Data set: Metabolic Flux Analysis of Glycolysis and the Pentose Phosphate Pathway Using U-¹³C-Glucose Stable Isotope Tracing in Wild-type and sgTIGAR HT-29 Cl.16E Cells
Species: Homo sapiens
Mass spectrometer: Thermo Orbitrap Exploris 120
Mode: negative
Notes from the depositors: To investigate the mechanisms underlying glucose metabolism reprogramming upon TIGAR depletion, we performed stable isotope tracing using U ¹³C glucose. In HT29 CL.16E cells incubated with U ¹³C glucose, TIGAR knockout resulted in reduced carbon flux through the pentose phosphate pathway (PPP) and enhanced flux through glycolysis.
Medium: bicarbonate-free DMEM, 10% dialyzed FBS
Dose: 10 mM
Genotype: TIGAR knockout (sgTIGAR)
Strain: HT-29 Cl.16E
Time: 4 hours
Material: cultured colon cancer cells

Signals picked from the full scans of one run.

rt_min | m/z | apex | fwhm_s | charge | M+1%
3.46 | 344.9318 | 3.5e5 | 2 | - | -
3.46 | 347.9327 | 2.9e5 | 1 | - | -
3.46 | 198.8090 | 2.8e5 | 2 | - | -
3.46 | 247.1041 | 2.8e5 | 3 | - | -
3.46 | 263.1263 | 2.8e5 | 2 | - | -
3.46 | 178.8586 | 2.7e5 | 2 | - | -
3.46 | 247.0492 | 2.6e5 | 1 | - | -
3.46 | 154.0623 | 2.4e5 | 3 | - | -
3.46 | 504.6296 | 2.4e5 | 2 | - | -
3.46 | 113.0245 | 2.3e5 | 4 | - | -
3.46 | 828.3674 | 2.2e5 | 2 | - | -
3.46 | 594.5362 | 2.2e5 | 2 | - | -
3.46 | 152.9366 | 2.0e5 | 3 | - | -
3.46 | 90.0188 | 2.0e5 | 3 | - | -
3.46 | 286.7720 | 1.9e5 | 2 | - | -
3.46 | 262.7839 | 1.8e5 | 2 | - | -
3.46 | 74.0239 | 1.6e6 | 2 | - | -
3.46 | 166.8366 | 1.4e6 | 2 | - | -
3.46 | 164.8379 | 1.3e6 | 2 | - | -
3.46 | 168.8320 | 1.1e6 | 2 | - | -
3.46 | 157.9082 | 9.1e5 | 2 | - | -
3.46 | 285.0016 | 7.7e5 | 1 | - | -
3.46 | 105.0379 | 7.6e5 | 3 | - | -
3.46 | 150.8866 | 6.1e5 | 3 | - | -
3.46 | 194.9059 | 4.8e5 | 2 | - | -
3.46 | 169.8315 | 4.4e5 | 2 | - | -
3.46 | 212.8393 | 4.4e5 | 3 | - | -
3.46 | 192.0336 | 3.4e5 | 2 | - | -
3.46 | 342.9339 | 3.4e5 | 2 | - | -
3.46 | 346.9316 | 3.4e5 | 1 | - | -
3.46 | 350.9347 | 2.5e5 | 1 | - | -
3.46 | 148.8639 | 2.5e5 | 1 | - | -
3.46 | 309.9412 | 2.1e5 | 2 | - | -
3.46 | 245.0432 | 2.0e5 | 2 | - | -
3.46 | 170.8293 | 1.9e5 | 2 | - | -
3.47 | 372.1289 | 1.3e6 | 1 | 1 | 11
3.47 | 378.1420 | 1.0e6 | 1 | - | -
3.47 | 483.1192 | 5.7e5 | 1 | - | -
3.47 | 146.8668 | 4.8e5 | 2 | - | -
3.47 | 367.0271 | 4.0e5 | 1 | - | -
3.47 | 144.8697 | 3.8e5 | 3 | - | -
3.47 | 219.8454 | 3.7e5 | 1 | - | -
3.47 | 367.1053 | 3.6e5 | 1 | - | -
3.47 | 255.8221 | 3.5e5 | 2 | - | -
3.47 | 345.9328 | 3.4e5 | 2 | - | -
3.47 | 377.1458 | 2.8e5 | 1 | - | -
3.47 | 227.0222 | 2.7e5 | 1 | - | -
3.47 | 372.1221 | 2.2e5 | 2 | - | -
3.47 | 261.1196 | 2.0e5 | 2 | - | -
3.47 | 76.0396 | 1.9e5 | 2 | - | -
3.47 | 271.0394 | 8.2e5 | 2 | - | -
3.47 | 283.0297 | 6.1e5 | 1 | - | -
3.47 | 324.0302 | 5.2e5 | 2 | - | -
3.47 | 299.0304 | 3.9e5 | 1 | - | -
3.47 | 314.1189 | 1.9e5 | 1 | - | -
3.48 | 80.9652 | 3.8e5 | 1 | - | -
3.48 | 87.9726 | 2.2e5 | 8 | - | -
3.48 | 222.0593 | 2.1e5 | 2 | - | -
3.49 | 142.9729 | 3.6e5 | 8 | - | -
3.49 | 195.9761 | 3.0e5 | 8 | - | -
3.49 | 837.3398 | 2.2e5 | 4 | - | -
3.50 | 838.0054 | 4.0e5 | 2 | - | -
3.50 | 193.9791 | 2.6e5 | 8 | - | -
3.50 | 694.6666 | 1.8e5 | 7 | - | -
3.50 | 836.0091 | 3.7e5 | 1 | - | -
3.50 | 696.6641 | 2.3e5 | 4 | - | -
3.50 | 980.6788 | 1.8e5 | 5 | - | -
3.50 | 129.0324 | 6.9e5 | 3 | - | -
3.50 | 88.0404 | 5.7e5 | 3 | - | -
3.50 | 82.0298 | 2.4e5 | 4 | - | -
3.50 | 836.6741 | 2.1e5 | 5 | - | -
3.51 | 162.8391 | 1.4e6 | 2 | - | -
3.51 | 130.0396 | 1.1e6 | 4 | 1 | 15
3.51 | 140.9759 | 4.2e5 | 8 | - | -
3.51 | 136.8632 | 4.1e5 | 1 | - | -
3.51 | 84.0455 | 3.5e5 | 4 | - | -
3.51 | 221.9580 | 2.9e5 | 4 | - | -
3.51 | 693.3350 | 1.9e5 | 3 | - | -
3.52 | 112.9856 | 1.2e6 | 2 | - | -
3.52 | 223.9552 | 2.4e5 | 4 | - | -
3.52 | 874.0062 | 2.0e5 | 2 | - | -
3.52 | 840.0020 | 2.0e5 | 4 | - | -
3.52 | 944.0123 | 2.0e5 | 5 | - | -
3.53 | 99.9258 | 8.7e5 | 6 | - | -
3.53 | 134.8661 | 6.0e5 | 6 | - | -
3.53 | 318.9798 | 2.9e5 | 11 | - | -
3.53 | 209.1547 | 2.4e5 | 17 | - | -
3.53 | 84.9907 | 2.2e5 | 15 | - | -
3.54 | 134.8649 | 1.1e6 | 6 | - | -
3.54 | 136.8632 | 6.3e5 | 4 | - | -
3.54 | 695.9983 | 2.6e5 | 1 | - | -
3.54 | 118.9926 | 5.7e5 | 3 | - | -
3.55 | 112.9225 | 6.1e5 | 3 | - | -
3.55 | 82.9541 | 9.4e5 | 6 | - | -
3.55 | 220.0930 | 6.7e5 | 5 | - | -
3.55 | 838.6714 | 2.5e5 | 7 | - | -
3.55 | 154.9474 | 2.2e5 | 5 | - | -
3.56 | 146.0459 | 1.4e6 | 1 | - | -
3.56 | 112.9856 | 1.2e6 | 6 | - | -
3.56 | 198.9543 | 6.8e5 | 5 | - | -
3.56 | 80.9652 | 5.8e5 | 3 | - | -
3.56 | 118.9926 | 5.9e5 | 9 | - | -
3.56 | 117.0194 | 4.6e5 | 8 | - | -
3.56 | 73.0295 | 2.9e5 | 17 | - | -
3.56 | 126.0310 | 2.7e5 | 9 | - | -
3.56 | 176.8592 | 1.9e5 | 5 | - | -
3.56 | 216.9649 | 1.8e5 | 3 | - | -
3.57 | 129.0387 | 9.0e5 | 3 | - | -
3.57 | 102.0197 | 3.5e5 | 4 | - | -
3.57 | 133.0143 | 2.5e5 | 7 | - | -
3.57 | 258.9210 | 3.1e5 | 4 | - | -
3.57 | 270.0431 | 2.0e5 | 3 | - | -
3.58 | 142.0510 | 3.4e5 | 9 | - | -
3.58 | 100.0404 | 2.4e5 | 7 | - | -
3.58 | 72.9431 | 1.9e5 | 8 | - | -
3.58 | 276.9316 | 7.8e5 | 4 | - | -
3.58 | 283.0298 | 6.5e5 | 5 | - | -
3.58 | 168.9894 | 6.4e5 | 12 | - | -
3.58 | 194.9058 | 5.9e5 | 2 | - | -
3.58 | 146.8668 | 3.9e5 | 6 | - | -
3.58 | 114.9195 | 3.0e5 | 11 | - | -
3.58 | 162.9824 | 2.1e5 | 12 | - | -
3.59 | 135.8948 | 1.2e6 | 2 | - | -
3.59 | 288.0536 | 9.6e5 | 5 | - | -
3.59 | 104.0353 | 7.2e5 | 3 | - | -
3.59 | 98.0248 | 6.6e5 | 5 | - | -
3.59 | 158.9391 | 5.9e5 | 5 | - | -
3.59 | 78.9591 | 5.3e5 | 6 | - | -
3.59 | 84.0455 | 4.6e5 | 2 | - | -
3.59 | 151.0627 | 4.4e5 | 4 | - | -
3.59 | 177.8600 | 3.9e5 | 6 | - | -
3.59 | 179.0561 | 3.8e5 | 4 | - | -
3.59 | 70.9461 | 3.0e5 | 8 | - | -
3.59 | 72.0455 | 2.9e5 | 3 | - | -
3.59 | 134.8837 | 2.9e5 | 4 | - | -
3.59 | 100.0315 | 2.8e5 | 1 | - | -
3.59 | 76.0315 | 2.5e5 | 2 | - | -
3.59 | 321.0035 | 2.4e5 | 4 | - | -
3.59 | 290.0497 | 2.2e5 | 4 | 1 | 33
3.59 | 275.9353 | 1.9e5 | 4 | - | -
3.59 | 120.0488 | 1.8e5 | 4 | - | -
3.59 | 312.9083 | 1.8e5 | 3 | - | -
3.59 | 130.0874 | 9.4e5 | 5 | - | -
3.59 | 112.9225 | 9.2e5 | 3 | - | -
3.59 | 324.0303 | 7.7e5 | 4 | - | -
3.59 | 96.9696 | 6.8e5 | 6 | - | -
3.59 | 182.8616 | 2.5e5 | 6 | - | -
3.59 | 256.2363 | 2.2e5 | 16 | - | -
3.59 | 318.0101 | 2.2e5 | 4 | - | -
3.59 | 148.8638 | 1.9e5 | 4 | - | -
3.59 | 324.0235 | 1.8e5 | 3 | - | -
3.60 | 195.8108 | 8.1e5 | 3 | - | -
3.60 | 319.0065 | 7.0e5 | 4 | - | -
3.60 | 180.8595 | 6.1e5 | 6 | - | -
3.60 | 211.0726 | 3.3e5 | 7 | - | -
3.60 | 227.0222 | 2.5e5 | 4 | - | -
3.60 | 282.0335 | 2.3e5 | 3 | - | -
3.60 | 299.0302 | 2.2e5 | 4 | - | -
3.60 | 477.0991 | 2.2e5 | 2 | - | -
3.60 | 288.0466 | 1.8e5 | 4 | - | -
3.60 | 194.9058 | 1.4e6 | 1 | - | -
3.60 | 483.1194 | 6.5e5 | 2 | - | -
3.60 | 201.0254 | 5.9e5 | 2 | - | -
3.60 | 129.8930 | 4.4e5 | 6 | - | -
3.60 | 519.0959 | 1.9e5 | 3 | - | -
3.60 | 130.0874 | 1.0e6 | 12 | - | -
3.60 | 132.9002 | 5.9e5 | 4 | - | -
3.60 | 447.1622 | 5.2e5 | 2 | - | -
3.60 | 378.1421 | 4.7e5 | 3 | - | -
3.60 | 191.0197 | 3.4e5 | 6 | - | -
3.60 | 179.8601 | 3.0e5 | 6 | - | -
3.60 | 482.1234 | 2.9e5 | 2 | - | -
3.60 | 176.8594 | 2.3e5 | 3 | - | -
3.60 | 170.8294 | 2.2e5 | 3 | - | -
3.60 | 202.8033 | 2.0e5 | 2 | - | -
3.60 | 361.0070 | 1.8e5 | 2 | - | -
3.60 | 306.0766 | 1.8e5 | 4 | - | -
3.61 | 166.8366 | 1.8e6 | 3 | - | -
3.61 | 114.0561 | 1.2e6 | 4 | - | -
3.61 | 168.8320 | 1.2e6 | 3 | - | -
3.61 | 96.9221 | 9.9e5 | 4 | - | -
3.61 | 367.0271 | 9.2e5 | 2 | - | -
3.61 | 156.9122 | 8.3e5 | 6 | - | -
3.61 | 150.8867 | 7.5e5 | 3 | - | -
3.61 | 178.8588 | 4.7e5 | 6 | - | -
3.61 | 298.0998 | 4.5e5 | 2 | - | -
3.61 | 174.8609 | 3.5e5 | 6 | - | -
3.61 | 257.8192 | 3.2e5 | 2 | - | -
3.61 | 284.7749 | 2.7e5 | 4 | - | -
3.61 | 195.9058 | 2.5e5 | 2 | - | -
3.61 | 270.7980 | 1.5e6 | 3 | - | -
3.61 | 112.9225 | 1.0e6 | 6 | - | -
3.61 | 253.0929 | 8.1e5 | 3 | 1 | 9
3.61 | 152.8837 | 7.1e5 | 4 | - | -
3.61 | 283.0808 | 6.2e5 | 5 | - | -
3.61 | 272.7951 | 5.1e5 | 3 | - | -
3.61 | 212.8394 | 5.1e5 | 3 | - | -
3.61 | 169.8315 | 4.7e5 | 3 | - | -
3.61 | 247.1040 | 4.1e5 | 4 | - | -
3.61 | 281.2486 | 3.5e5 | 15 | - | -
